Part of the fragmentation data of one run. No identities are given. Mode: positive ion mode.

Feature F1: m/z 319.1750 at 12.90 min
#1 301.182: 100
#2 229.120: 20
#3 302.181: 11
#4 189.117: 8
#5 230.124: 8
#6 191.076: 8
#7 69.069: 8
#8 160.088: 6
#9 201.129: 5
#10 303.190: 5

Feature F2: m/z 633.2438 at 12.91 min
#1 283.207: 100
#2 491.138: 74
#3 615.255: 65
#4 597.388: 47
#5 284.201: 32
#6 315.200: 31
#7 616.257: 31
#8 492.144: 30
#9 598.394: 25
#10 191.068: 22

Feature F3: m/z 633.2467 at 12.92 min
#1 491.130: 100
#2 615.261: 70
#3 492.135: 48
#4 283.205: 46
#5 616.256: 26
#6 505.146: 17
#7 521.147: 13
#8 315.193: 12
#9 259.129: 9
#10 493.135: 9

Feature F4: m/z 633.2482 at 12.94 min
#1 491.130: 100
#2 615.257: 54
#3 492.142: 26
#4 616.264: 16
#5 505.149: 11
#6 283.207: 10
#7 521.141: 7
#8 559.189: 4
#9 493.131: 4
#10 547.206: 4

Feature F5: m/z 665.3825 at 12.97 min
#1 315.196: 100
#2 259.133: 78
#3 205.086: 70
#4 191.070: 41
#5 219.101: 27
#6 316.201: 25
#7 203.071: 18
#8 206.090: 13
#9 215.144: 12
#10 260.138: 11

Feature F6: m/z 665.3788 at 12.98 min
#1 315.195: 100
#2 259.132: 88
#3 205.086: 84
#4 191.071: 41
#5 316.198: 28
#6 219.103: 25
#7 260.138: 18
#8 206.091: 11
#9 203.069: 10
#10 245.120: 8

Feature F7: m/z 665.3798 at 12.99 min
#1 315.197: 100
#2 259.134: 83
#3 205.087: 69
#4 191.072: 34
#5 316.200: 26
#6 219.102: 22
#7 260.138: 17
#8 203.071: 12
#9 245.119: 11
#10 231.103: 10

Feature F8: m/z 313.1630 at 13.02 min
#1 205.088: 100
#2 203.071: 76
#3 241.123: 66
#4 259.133: 65
#5 191.071: 65
#6 159.078: 63
#7 161.096: 60
#8 69.069: 51
#9 109.100: 49
#10 215.071: 49

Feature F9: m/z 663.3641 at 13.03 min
#1 315.194: 100
#2 259.133: 91
#3 205.085: 75
#4 191.071: 39
#5 313.181: 29
#6 219.101: 23
#7 203.070: 22
#8 260.139: 12
#9 109.103: 12
#10 229.088: 11

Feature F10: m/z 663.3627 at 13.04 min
#1 315.195: 100
#2 259.132: 78
#3 313.179: 57
#4 205.086: 51
#5 191.072: 43
#6 219.103: 28
#7 203.068: 24
#8 109.103: 23
#9 229.085: 22
#10 123.116: 17

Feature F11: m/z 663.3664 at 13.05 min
#1 315.195: 100
#2 259.132: 92
#3 313.181: 66
#4 191.069: 60
#5 205.085: 53
#6 203.071: 34
#7 229.086: 27
#8 123.117: 23
#9 314.181: 20
#10 109.100: 19

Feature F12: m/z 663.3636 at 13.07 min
#1 315.196: 100
#2 259.132: 92
#3 205.086: 75
#4 191.070: 36
#5 313.181: 36
#6 219.103: 22
#7 316.196: 17
#8 203.071: 15
#9 229.088: 14
#10 314.182: 14

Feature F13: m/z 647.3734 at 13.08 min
#1 315.200: 100
#2 259.134: 62
#3 205.085: 42
#4 297.181: 26
#5 191.072: 25
#6 316.202: 21
#7 611.372: 21
#8 313.176: 19
#9 593.360: 19
#10 245.116: 14

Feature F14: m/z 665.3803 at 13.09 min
#1 315.195: 100
#2 259.133: 82
#3 205.086: 59
#4 191.070: 33
#5 316.199: 20
#6 219.101: 18
#7 260.136: 13
#8 203.070: 10
#9 297.184: 10
#10 245.116: 7

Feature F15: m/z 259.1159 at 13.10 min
#1 241.122: 100
#2 173.096: 49
#3 159.081: 47
#4 213.128: 37
#5 199.073: 29
#6 145.063: 26
#7 242.126: 22
#8 203.070: 22
#9 217.085: 20
#10 171.080: 19

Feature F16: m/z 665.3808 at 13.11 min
#1 315.195: 100
#2 259.133: 80
#3 205.086: 59
#4 191.070: 34
#5 316.199: 21
#6 219.101: 20
#7 260.136: 13
#8 203.071: 11
#9 297.184: 9
#10 245.117: 8

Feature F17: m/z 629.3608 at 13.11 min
#1 259.132: 100
#2 205.086: 63
#3 315.195: 54
#4 297.186: 43
#5 593.363: 39
#6 191.068: 24
#7 611.378: 24
#8 260.136: 22
#9 245.115: 18
#10 612.382: 16

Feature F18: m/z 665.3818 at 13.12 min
#1 315.195: 100
#2 259.132: 80
#3 205.086: 58
#4 191.070: 34
#5 316.199: 21
#6 219.102: 18
#7 260.136: 12
#8 203.071: 12
#9 297.185: 10
#10 245.118: 8

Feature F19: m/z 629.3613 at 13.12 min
#1 259.134: 100
#2 205.086: 55
#3 315.198: 54
#4 593.367: 37
#5 297.188: 30
#6 191.071: 23
#7 611.372: 22
#8 215.144: 18
#9 594.364: 18
#10 260.134: 16

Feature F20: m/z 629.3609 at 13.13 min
#1 259.132: 100
#2 205.085: 58
#3 315.198: 48
#4 297.185: 41
#5 593.362: 38
#6 611.375: 32
#7 594.367: 22
#8 191.073: 18
#9 219.101: 13
#10 316.202: 12

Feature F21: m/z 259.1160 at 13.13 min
#1 241.122: 100
#2 159.080: 45
#3 173.096: 41
#4 213.126: 38
#5 171.079: 26
#6 203.069: 23
#7 217.085: 23
#8 145.064: 22
#9 199.074: 20
#10 215.143: 18

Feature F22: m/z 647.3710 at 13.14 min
#1 315.195: 100
#2 259.133: 69
#3 205.086: 37
#4 297.185: 24
#5 316.199: 20
#6 593.363: 19
#7 611.372: 19
#8 191.070: 18
#9 260.137: 11
#10 629.382: 10

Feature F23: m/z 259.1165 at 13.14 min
#1 241.122: 100
#2 159.080: 53
#3 173.096: 44
#4 213.126: 42
#5 171.081: 26
#6 203.073: 26
#7 145.064: 21
#8 215.144: 20
#9 242.125: 19
#10 217.085: 19

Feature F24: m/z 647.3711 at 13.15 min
#1 315.195: 100
#2 259.134: 73
#3 205.086: 47
#4 297.185: 28
#5 191.070: 23
#6 611.371: 23
#7 316.201: 19
#8 593.363: 18
#9 260.136: 15
#10 219.101: 13

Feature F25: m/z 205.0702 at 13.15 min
#1 187.075: 100
#2 105.069: 62
#3 107.048: 61
#4 91.055: 58
#5 146.072: 53
#6 128.062: 52
#7 132.056: 44
#8 131.085: 41
#9 161.097: 39
#10 159.079: 38

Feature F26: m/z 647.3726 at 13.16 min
#1 315.195: 100
#2 259.132: 79
#3 205.086: 38
#4 191.069: 26
#5 297.185: 23
#6 611.373: 22
#7 316.197: 19
#8 593.360: 19
#9 219.104: 12
#10 260.137: 11

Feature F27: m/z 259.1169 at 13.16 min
#1 241.123: 100
#2 159.082: 46
#3 173.098: 39
#4 213.128: 38
#5 203.071: 25
#6 145.063: 24
#7 171.080: 23
#8 199.076: 21
#9 217.084: 21
#10 215.140: 20

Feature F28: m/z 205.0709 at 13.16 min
#1 187.076: 100
#2 146.074: 91
#3 107.051: 88
#4 133.064: 71
#5 91.054: 69
#6 161.096: 63
#7 132.055: 61
#8 105.069: 51
#9 131.084: 50
#10 159.080: 45

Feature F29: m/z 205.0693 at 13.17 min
#1 187.075: 100
#2 107.050: 90
#3 105.069: 75
#4 91.054: 71
#5 146.072: 67
#6 133.066: 60
#7 161.094: 51
#8 128.062: 50
#9 131.085: 46
#10 132.056: 42

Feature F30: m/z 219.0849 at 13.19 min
#1 133.066: 100
#2 105.069: 33
#3 159.047: 32
#4 158.072: 20
#5 201.090: 16
#6 107.050: 15
#7 146.073: 15
#8 147.078: 14
#9 91.054: 12
#10 151.041: 12

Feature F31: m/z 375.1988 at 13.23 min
#1 95.049: 100
#2 83.048: 40
#3 315.187: 33
#4 201.132: 28
#5 191.143: 20
#6 119.087: 18
#7 297.186: 15
#8 202.128: 11
#9 67.053: 10
#10 203.133: 10

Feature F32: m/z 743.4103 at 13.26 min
#1 375.216: 100
#2 297.176: 51
#3 393.230: 38
#4 333.205: 32
#5 113.096: 30
#6 315.187: 30
#7 376.216: 25
#8 309.172: 19
#9 357.198: 17
#10 201.131: 14

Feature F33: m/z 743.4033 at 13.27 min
#1 375.218: 100
#2 393.227: 36
#3 297.182: 26
#4 315.193: 23
#5 309.171: 20
#6 333.204: 15
#7 357.209: 15
#8 113.098: 14
#9 201.128: 13
#10 376.218: 12

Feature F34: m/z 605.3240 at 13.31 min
#1 569.326: 100
#2 259.133: 62
#3 315.200: 54
#4 205.087: 47
#5 273.149: 31
#6 587.331: 31
#7 570.333: 27
#8 191.069: 27
#9 551.314: 19
#10 219.104: 16

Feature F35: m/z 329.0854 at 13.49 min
#1 191.070: 100
#2 296.068: 30
#3 145.064: 30
#4 217.085: 26
#5 314.098: 26
#6 203.073: 24
#7 147.082: 22
#8 161.097: 20
#9 205.088: 19
#10 313.178: 17

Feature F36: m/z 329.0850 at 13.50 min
#1 296.068: 100
#2 191.072: 85
#3 268.076: 44
#4 314.079: 43
#5 217.082: 35
#6 147.080: 30
#7 297.071: 24
#8 173.094: 24
#9 205.087: 21
#10 199.074: 20

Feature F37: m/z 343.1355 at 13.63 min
#1 245.081: 100
#2 244.072: 50
#3 231.068: 40
#4 243.066: 32
#5 257.083: 32
#6 307.129: 19
#7 227.071: 17
#8 246.083: 15
#9 265.130: 15
#10 95.087: 15

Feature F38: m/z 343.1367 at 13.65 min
#1 245.081: 100
#2 244.071: 55
#3 243.064: 39
#4 231.065: 38
#5 325.141: 32
#6 257.082: 26
#7 95.086: 24
#8 279.136: 20
#9 307.130: 15
#10 83.011: 15

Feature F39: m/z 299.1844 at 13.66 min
#1 189.126: 100
#2 201.129: 23
#3 161.096: 16
#4 175.110: 15
#5 105.070: 13
#6 173.124: 12
#7 190.132: 12
#8 147.082: 11
#9 243.142: 10
#10 173.093: 10

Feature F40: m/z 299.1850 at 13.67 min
#1 189.128: 100
#2 201.130: 25
#3 161.097: 18
#4 105.071: 17
#5 190.129: 17
#6 147.079: 13
#7 243.140: 11
#8 173.097: 10
#9 225.129: 8
#10 202.129: 8

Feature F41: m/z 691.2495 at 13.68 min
#1 673.260: 100
#2 674.274: 67
#3 531.127: 53
#4 549.144: 40
#5 655.240: 27
#6 675.249: 24
#7 532.122: 22
#8 673.438: 20
#9 353.293: 18
#10 346.211: 17

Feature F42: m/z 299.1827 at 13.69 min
#1 189.127: 100
#2 201.129: 29
#3 147.079: 16
#4 190.130: 16
#5 161.093: 14
#6 175.111: 11
#7 173.095: 9
#8 105.072: 9
#9 243.137: 8
#10 225.127: 7

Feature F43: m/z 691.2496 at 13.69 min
#1 673.259: 100
#2 674.277: 56
#3 531.133: 37
#4 532.159: 31
#5 549.143: 30
#6 655.238: 29
#7 655.310: 28
#8 532.112: 23
#9 550.113: 22
#10 675.296: 20

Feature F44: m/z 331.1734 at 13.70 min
#1 203.106: 100
#2 285.182: 41
#3 267.170: 40
#4 269.190: 34
#5 187.112: 32
#6 313.175: 30
#7 175.111: 24
#8 189.089: 24
#9 257.189: 22
#10 229.120: 21

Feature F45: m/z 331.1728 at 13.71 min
#1 203.106: 100
#2 187.112: 45
#3 269.191: 39
#4 285.185: 37
#5 189.090: 29
#6 161.094: 29
#7 267.174: 27
#8 159.080: 25
#9 175.113: 21
#10 161.059: 21

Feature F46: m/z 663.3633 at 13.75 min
#1 331.189: 100
#2 315.200: 31
#3 313.183: 31
#4 205.084: 24
#5 332.193: 22
#6 191.068: 20
#7 259.129: 20
#8 314.186: 14
#9 269.227: 8
#10 333.202: 7

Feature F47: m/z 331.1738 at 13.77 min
#1 203.105: 100
#2 269.188: 76
#3 187.112: 47
#4 213.125: 43
#5 285.187: 38
#6 189.093: 32
#7 313.179: 30
#8 267.176: 28
#9 175.110: 26
#10 171.079: 26

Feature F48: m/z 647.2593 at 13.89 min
#1 505.146: 100
#2 629.273: 52
#3 630.260: 29
#4 506.143: 25
#5 536.165: 25
#6 489.257: 21
#7 259.135: 17

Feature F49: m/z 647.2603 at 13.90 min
#1 505.149: 100
#2 629.264: 53
#3 630.283: 19
#4 506.156: 19
#5 631.272: 16
#6 205.088: 16
#7 561.218: 13
#8 506.241: 13
#9 519.245: 12
#10 507.162: 12

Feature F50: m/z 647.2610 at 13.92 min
#1 505.148: 100
#2 629.269: 56
#3 630.269: 30
#4 506.166: 23
#5 547.222: 15
#6 507.131: 9
#7 535.168: 9
#8 519.161: 7
#9 507.203: 7
#10 518.147: 7

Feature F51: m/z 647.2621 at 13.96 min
#1 505.152: 100
#2 629.271: 40
#3 630.265: 24
#4 506.157: 21
#5 535.166: 11
#6 519.161: 9
#7 631.300: 9
#8 313.184: 8
#9 547.202: 7
#10 561.205: 7

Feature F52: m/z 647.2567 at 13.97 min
#1 505.150: 100
#2 629.272: 48
#3 506.147: 31
#4 630.272: 25
#5 506.218: 14
#6 519.162: 13
#7 573.203: 13
#8 535.199: 12
#9 561.226: 12
#10 629.427: 11

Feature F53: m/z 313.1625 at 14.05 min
#1 159.079: 100
#2 161.098: 72
#3 187.111: 53
#4 145.065: 47
#5 201.126: 46
#6 133.065: 45
#7 175.113: 35
#8 161.059: 32
#9 203.103: 27
#10 171.081: 27

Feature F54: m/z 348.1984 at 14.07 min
#1 203.104: 100
#2 187.115: 29
#3 204.109: 19
#4 159.078: 19
#5 189.092: 17
#6 175.077: 16
#7 191.108: 15
#8 229.132: 12
#9 215.113: 12
#10 215.147: 11

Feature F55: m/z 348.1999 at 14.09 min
#1 203.106: 100
#2 187.109: 32
#3 189.093: 13
#4 175.082: 11
#5 204.111: 11
#6 215.108: 9
#7 201.123: 9
#8 173.094: 9
#9 159.080: 9
#10 191.109: 8

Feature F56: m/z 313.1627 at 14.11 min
#1 159.080: 100
#2 161.095: 99
#3 133.065: 87
#4 203.105: 65
#5 187.113: 62
#6 145.065: 60
#7 175.111: 56
#8 161.059: 45
#9 147.081: 45
#10 189.091: 31

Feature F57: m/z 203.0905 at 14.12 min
#1 133.064: 100
#2 105.072: 35
#3 107.047: 16
#4 160.090: 14
#5 115.055: 14
#6 146.072: 14
#7 145.062: 13
#8 142.078: 11
#9 134.066: 11
#10 175.113: 9

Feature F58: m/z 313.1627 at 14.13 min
#1 159.080: 100
#2 161.095: 88
#3 133.065: 80
#4 187.111: 73
#5 145.064: 70
#6 203.107: 68
#7 175.111: 58
#8 161.059: 50
#9 147.080: 49
#10 189.091: 42

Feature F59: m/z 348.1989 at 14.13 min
#1 203.106: 100
#2 187.113: 26
#3 204.108: 13
#4 175.111: 13
#5 189.090: 12
#6 215.108: 10
#7 161.096: 9
#8 159.080: 8
#9 257.186: 6
#10 175.076: 6

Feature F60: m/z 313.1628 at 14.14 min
#1 161.095: 100
#2 159.081: 96
#3 133.065: 79
#4 145.064: 58
#5 203.107: 55
#6 187.110: 54
#7 175.113: 52
#8 147.080: 47
#9 161.060: 47
#10 189.090: 36

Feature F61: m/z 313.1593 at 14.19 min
#1 159.081: 100
#2 161.095: 93
#3 133.064: 88
#4 187.111: 68
#5 145.064: 66
#6 203.106: 61
#7 175.113: 57
#8 147.080: 46
#9 161.060: 42
#10 189.090: 33

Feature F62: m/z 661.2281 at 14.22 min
#1 313.179: 100
#2 331.190: 59
#3 314.182: 23
#4 203.105: 23
#5 332.193: 12
#6 315.189: 4
#7 257.193: 3
#8 333.203: 2

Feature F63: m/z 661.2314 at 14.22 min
#1 313.180: 100
#2 331.189: 56
#3 203.107: 24
#4 314.183: 22
#5 332.193: 13
#6 643.265: 3
#7 315.193: 2
#8 204.105: 2
#9 257.194: 2

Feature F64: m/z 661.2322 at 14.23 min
#1 313.181: 100
#2 331.190: 54
#3 314.185: 22
#4 203.107: 22
#5 332.194: 11
#6 643.257: 8
#7 501.108: 6
#8 315.185: 4
#9 257.189: 4
#10 285.184: 4

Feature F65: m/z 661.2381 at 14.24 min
#1 313.181: 100
#2 331.190: 66
#3 203.105: 29
#4 643.247: 21
#5 314.184: 19
#6 644.252: 13
#7 501.112: 12
#8 332.195: 11
#9 315.198: 7
#10 625.247: 6

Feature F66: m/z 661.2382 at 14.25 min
#1 313.177: 100
#2 331.191: 45
#3 643.252: 44
#4 314.179: 25
#5 644.253: 25
#6 501.118: 20
#7 203.103: 19
#8 332.190: 14
#9 519.129: 11
#10 625.263: 11

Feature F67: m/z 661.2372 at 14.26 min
#1 313.180: 100
#2 643.254: 86
#3 501.127: 62
#4 331.192: 47
#5 644.253: 36
#6 203.108: 30
#7 625.241: 25
#8 502.123: 17
#9 332.189: 16
#10 314.181: 16

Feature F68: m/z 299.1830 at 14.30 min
#1 255.174: 100
#2 215.143: 83
#3 159.079: 69
#4 161.095: 64
#5 189.090: 46
#6 175.107: 45
#7 225.128: 39
#8 281.196: 35
#9 173.095: 32
#10 243.138: 32

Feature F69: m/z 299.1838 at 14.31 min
#1 255.174: 100
#2 215.143: 83
#3 161.095: 66
#4 159.082: 41
#5 189.094: 40
#6 225.129: 37
#7 173.096: 37
#8 203.106: 32
#9 243.140: 31
#10 175.075: 30

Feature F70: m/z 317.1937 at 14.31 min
#1 191.106: 100
#2 177.091: 80
#3 173.094: 43
#4 151.074: 26
#5 109.100: 26
#6 137.060: 23
#7 159.086: 22
#8 192.108: 18
#9 205.120: 17
#10 81.071: 15

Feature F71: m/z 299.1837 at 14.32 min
#1 255.174: 100
#2 215.142: 57
#3 161.097: 54
#4 159.080: 51
#5 225.128: 44
#6 203.104: 30
#7 147.081: 29
#8 189.091: 28
#9 175.078: 23
#10 173.095: 22

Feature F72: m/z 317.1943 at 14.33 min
#1 191.107: 100
#2 177.091: 64
#3 151.076: 41
#4 173.097: 25
#5 205.122: 21
#6 137.057: 15
#7 159.080: 15
#8 81.070: 13
#9 109.102: 12
#10 171.085: 10

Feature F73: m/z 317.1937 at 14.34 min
#1 191.107: 100
#2 177.091: 61
#3 151.076: 34
#4 173.097: 31
#5 159.081: 28
#6 137.060: 23
#7 205.121: 17
#8 109.101: 16
#9 192.106: 16
#10 145.098: 13

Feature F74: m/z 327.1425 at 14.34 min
#1 231.065: 100
#2 311.164: 59
#3 245.079: 43
#4 69.071: 39
#5 255.101: 36
#6 257.084: 33
#7 83.013: 32
#8 241.087: 24
#9 271.099: 23
#10 227.073: 19

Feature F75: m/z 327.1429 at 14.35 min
#1 231.064: 100
#2 83.012: 42
#3 311.163: 38
#4 245.081: 33
#5 227.071: 30
#6 69.069: 28
#7 255.100: 21
#8 95.085: 21
#9 271.095: 20
#10 257.081: 20

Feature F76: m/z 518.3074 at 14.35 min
#1 184.072: 100
#2 104.107: 60
#3 500.310: 7
#4 105.110: 5
#5 86.099: 5
#6 185.074: 5
#7 240.147: 4
#8 124.995: 4
#9 333.186: 3
#10 335.256: 3

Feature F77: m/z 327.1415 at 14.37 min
#1 231.064: 100
#2 83.012: 46
#3 245.079: 45
#4 227.070: 37
#5 69.069: 33
#6 271.096: 31
#7 257.081: 25
#8 311.166: 22
#9 241.086: 19
#10 309.147: 19

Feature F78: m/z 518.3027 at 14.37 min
#1 184.074: 100
#2 104.106: 56
#3 105.109: 5
#4 500.319: 4
#5 327.155: 4

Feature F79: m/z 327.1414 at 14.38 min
#1 231.065: 100
#2 83.012: 37
#3 227.070: 33
#4 271.096: 30
#5 245.080: 30
#6 257.081: 23
#7 69.070: 22
#8 309.146: 18
#9 241.087: 18
#10 95.084: 15

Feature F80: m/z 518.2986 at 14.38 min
#1 184.074: 100
#2 104.107: 84
#3 105.111: 13
#4 327.160: 10
#5 185.076: 9
#6 86.098: 9
#7 258.113: 8
#8 124.998: 6

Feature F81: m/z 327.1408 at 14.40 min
#1 231.065: 100
#2 83.013: 37
#3 245.080: 28
#4 271.097: 23
#5 227.072: 20
#6 257.081: 20
#7 241.084: 18
#8 69.069: 17
#9 232.068: 16
#10 309.149: 15

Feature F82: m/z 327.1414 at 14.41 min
#1 231.064: 100
#2 83.013: 39
#3 245.080: 30
#4 227.070: 23
#5 69.070: 22
#6 257.081: 19
#7 271.097: 19
#8 309.147: 19
#9 241.085: 17
#10 253.088: 14

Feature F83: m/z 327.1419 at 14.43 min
#1 231.064: 100
#2 83.012: 37
#3 227.068: 30
#4 245.079: 30
#5 271.094: 28
#6 69.070: 24
#7 241.085: 23
#8 257.078: 22
#9 309.146: 16
#10 267.135: 13

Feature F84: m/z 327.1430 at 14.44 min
#1 231.065: 100
#2 83.012: 39
#3 227.070: 32
#4 245.079: 29
#5 271.098: 26
#6 69.070: 22
#7 309.149: 21
#8 257.080: 19
#9 241.085: 19
#10 253.084: 18

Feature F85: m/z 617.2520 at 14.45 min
#1 475.142: 100
#2 599.257: 53
#3 476.145: 42
#4 600.248: 20
#5 231.122: 18
#6 489.162: 18
#7 490.182: 17
#8 505.297: 14

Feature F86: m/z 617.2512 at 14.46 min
#1 475.139: 100
#2 599.277: 51
#3 476.173: 24
#4 600.249: 18
#5 477.199: 10
#6 477.125: 10
#7 543.196: 9
#8 489.141: 8
#9 505.130: 7
#10 506.179: 7

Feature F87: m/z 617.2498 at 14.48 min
#1 475.134: 100
#2 599.263: 52
#3 476.140: 44
#4 600.289: 19
#5 505.136: 15
#6 489.153: 8
#7 601.251: 8
#8 506.153: 7
#9 490.157: 7
#10 461.240: 6

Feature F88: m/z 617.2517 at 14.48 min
#1 475.137: 100
#2 599.259: 55
#3 489.158: 21
#4 476.139: 20
#5 600.269: 17
#6 505.142: 14
#7 531.198: 8
#8 517.188: 6
#9 490.171: 6
#10 601.308: 5

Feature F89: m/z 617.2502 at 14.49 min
#1 475.140: 100
#2 599.261: 58
#3 476.143: 22
#4 600.268: 20
#5 505.153: 17
#6 489.147: 9
#7 477.131: 6
#8 489.215: 6
#9 487.129: 5
#10 490.161: 5

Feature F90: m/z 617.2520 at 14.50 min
#1 475.141: 100
#2 599.260: 61
#3 476.141: 36
#4 600.265: 21
#5 505.140: 17
#6 489.152: 15
#7 517.184: 6
#8 531.197: 5
#9 601.266: 4
#10 487.129: 4

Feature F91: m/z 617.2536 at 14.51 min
#1 475.135: 100
#2 599.264: 48
#3 476.138: 35
#4 489.150: 15
#5 600.245: 13
#6 505.149: 11
#7 477.127: 9
#8 487.135: 7
#9 506.151: 6
#10 601.248: 6

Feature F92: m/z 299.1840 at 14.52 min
#1 243.138: 100
#2 143.085: 68
#3 225.126: 52
#4 187.073: 48
#5 175.075: 46
#6 131.085: 40
#7 215.110: 35
#8 201.090: 31
#9 129.072: 25
#10 69.074: 23

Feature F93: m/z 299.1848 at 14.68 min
#1 131.086: 100
#2 175.075: 97
#3 187.076: 93
#4 143.086: 93
#5 215.105: 70
#6 201.088: 64
#7 189.092: 55
#8 225.126: 51
#9 69.070: 47
#10 243.138: 47

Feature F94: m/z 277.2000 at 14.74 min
#1 93.070: 100
#2 79.054: 64
#3 107.086: 51
#4 121.102: 34
#5 135.118: 26
#6 91.054: 25
#7 81.070: 24
#8 95.085: 16
#9 77.038: 14
#10 105.070: 13

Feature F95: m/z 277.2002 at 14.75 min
#1 93.069: 100
#2 79.054: 73
#3 107.086: 49
#4 121.100: 38
#5 135.117: 36
#6 81.070: 34
#7 95.084: 24
#8 67.054: 21
#9 91.055: 20
#10 109.101: 14

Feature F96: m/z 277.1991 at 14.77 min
#1 93.069: 100
#2 79.054: 71
#3 107.085: 41
#4 81.069: 36
#5 121.102: 32
#6 135.116: 28
#7 91.054: 25
#8 95.086: 19
#9 67.056: 13
#10 83.084: 12

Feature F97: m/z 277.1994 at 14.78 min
#1 93.070: 100
#2 79.054: 64
#3 107.085: 41
#4 81.069: 27
#5 91.054: 25
#6 121.100: 25
#7 135.117: 22
#8 95.086: 22
#9 67.054: 20
#10 105.070: 11

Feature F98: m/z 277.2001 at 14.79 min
#1 93.070: 100
#2 79.054: 88
#3 107.085: 49
#4 81.070: 28
#5 91.054: 27
#6 121.101: 27
#7 95.085: 25
#8 135.116: 24
#9 67.055: 20
#10 69.068: 19

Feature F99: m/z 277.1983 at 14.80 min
#1 93.070: 100
#2 79.053: 63
#3 107.086: 36
#4 91.054: 30
#5 81.070: 28
#6 121.100: 27
#7 135.117: 26
#8 95.085: 22
#9 105.069: 20
#10 67.053: 19

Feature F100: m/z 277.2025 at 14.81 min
#1 93.069: 100
#2 79.054: 65
#3 107.084: 41
#4 81.070: 32
#5 121.102: 26
#6 135.116: 25
#7 91.054: 24
#8 95.087: 17
#9 67.054: 13
#10 69.069: 12

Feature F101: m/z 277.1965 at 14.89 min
#1 93.070: 100
#2 79.054: 45
#3 107.086: 34
#4 121.102: 22
#5 81.071: 20
#6 135.117: 17
#7 91.055: 17
#8 95.086: 15
#9 105.071: 10
#10 67.055: 8

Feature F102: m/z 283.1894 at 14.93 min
#1 227.145: 100
#2 213.129: 65
#3 199.109: 41
#4 185.094: 36
#5 241.161: 33
#6 69.071: 25
#7 242.157: 22
#8 198.105: 21
#9 186.107: 21
#10 228.146: 19

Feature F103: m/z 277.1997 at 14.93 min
#1 93.070: 100
#2 79.053: 67
#3 121.101: 37
#4 135.118: 32
#5 107.087: 30
#6 67.054: 26
#7 81.071: 24
#8 91.053: 23
#9 105.070: 17
#10 95.089: 16

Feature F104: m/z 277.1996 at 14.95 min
#1 93.070: 100
#2 79.054: 85
#3 121.101: 33
#4 107.086: 30
#5 81.070: 26
#6 135.116: 23
#7 91.054: 22
#8 67.054: 20
#9 69.070: 15
#10 77.037: 11

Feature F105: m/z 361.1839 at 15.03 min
#1 233.116: 100
#2 219.101: 50
#3 213.090: 29
#4 201.089: 24
#5 234.121: 20
#6 245.118: 16
#7 311.166: 16
#8 205.089: 14
#9 191.072: 14
#10 231.098: 14

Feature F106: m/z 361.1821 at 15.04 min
#1 233.118: 100
#2 219.100: 44
#3 205.082: 20
#4 245.116: 18
#5 201.094: 17
#6 234.120: 16
#7 283.171: 15
#8 191.071: 15
#9 311.159: 15
#10 213.087: 14

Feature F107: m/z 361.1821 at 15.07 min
#1 233.122: 100
#2 219.100: 53
#3 234.119: 25
#4 213.090: 25
#5 201.094: 24
#6 245.112: 21
#7 205.051: 17
#8 205.083: 17
#9 311.164: 16
#10 220.113: 14

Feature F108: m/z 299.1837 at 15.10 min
#1 243.138: 100
#2 225.126: 86
#3 175.075: 73
#4 143.083: 59
#5 187.076: 41
#6 131.084: 41
#7 201.089: 40
#8 117.068: 39
#9 129.069: 35
#10 157.101: 34

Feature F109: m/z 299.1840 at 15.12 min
#1 243.137: 100
#2 225.127: 94
#3 143.085: 65
#4 175.077: 63
#5 131.085: 58
#6 187.078: 55
#7 201.092: 45
#8 215.108: 40
#9 69.069: 34
#10 189.091: 28

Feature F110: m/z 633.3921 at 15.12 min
#1 299.201: 100
#2 243.137: 98
#3 189.090: 90
#4 175.075: 76
#5 187.076: 59
#6 203.106: 51
#7 244.140: 22
#8 300.204: 21
#9 561.370: 18
#10 201.087: 15

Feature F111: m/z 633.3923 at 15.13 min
#1 243.138: 100
#2 299.201: 96
#3 189.091: 83
#4 175.075: 72
#5 203.105: 51
#6 187.074: 49
#7 300.202: 25
#8 244.141: 16
#9 561.372: 15
#10 229.124: 15

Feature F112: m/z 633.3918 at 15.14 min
#1 243.137: 100
#2 299.200: 94
#3 189.091: 87
#4 175.075: 71
#5 187.075: 53
#6 203.107: 49
#7 300.203: 19
#8 244.141: 17
#9 215.107: 16
#10 561.367: 14

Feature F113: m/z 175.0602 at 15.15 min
#1 91.055: 100
#2 129.072: 18
#3 116.064: 14
#4 128.060: 14
#5 131.086: 13
#6 157.063: 7
#7 115.056: 6
#8 103.052: 5
#9 130.089: 5
#10 135.036: 4

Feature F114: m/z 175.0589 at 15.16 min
#1 91.055: 100
#2 131.085: 21
#3 116.066: 14
#4 129.069: 14
#5 115.054: 9
#6 128.061: 8
#7 130.075: 8
#8 157.068: 7
#9 92.057: 6
#10 132.090: 5

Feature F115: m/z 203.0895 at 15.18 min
#1 117.069: 100
#2 91.053: 24
#3 115.058: 19
#4 129.071: 18
#5 142.078: 18
#6 131.083: 15
#7 118.073: 15
#8 143.081: 10
#9 128.060: 7
#10 185.093: 7

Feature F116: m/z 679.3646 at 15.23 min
#1 313.179: 100
#2 331.187: 91
#3 332.195: 29
#4 273.142: 24
#5 314.181: 24
#6 315.199: 21
#7 269.187: 18
#8 205.085: 17
#9 285.178: 15
#10 332.237: 13

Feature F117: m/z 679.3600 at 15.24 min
#1 313.178: 100
#2 331.189: 77
#3 314.182: 27
#4 273.148: 20
#5 269.188: 20
#6 315.191: 18
#7 205.082: 17
#8 271.134: 16
#9 259.131: 14
#10 289.144: 13

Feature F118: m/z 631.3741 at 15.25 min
#1 315.197: 100
#2 317.214: 42
#3 299.202: 33
#4 189.091: 30
#5 187.075: 29
#6 243.135: 27
#7 316.198: 25
#8 175.076: 25
#9 203.108: 23
#10 215.105: 6

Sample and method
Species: Eremophila rugosa
Instrument: micrOTOF-Q II
Setting: eremean
Phylogenetic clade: h14
Material: leaf extract
Title: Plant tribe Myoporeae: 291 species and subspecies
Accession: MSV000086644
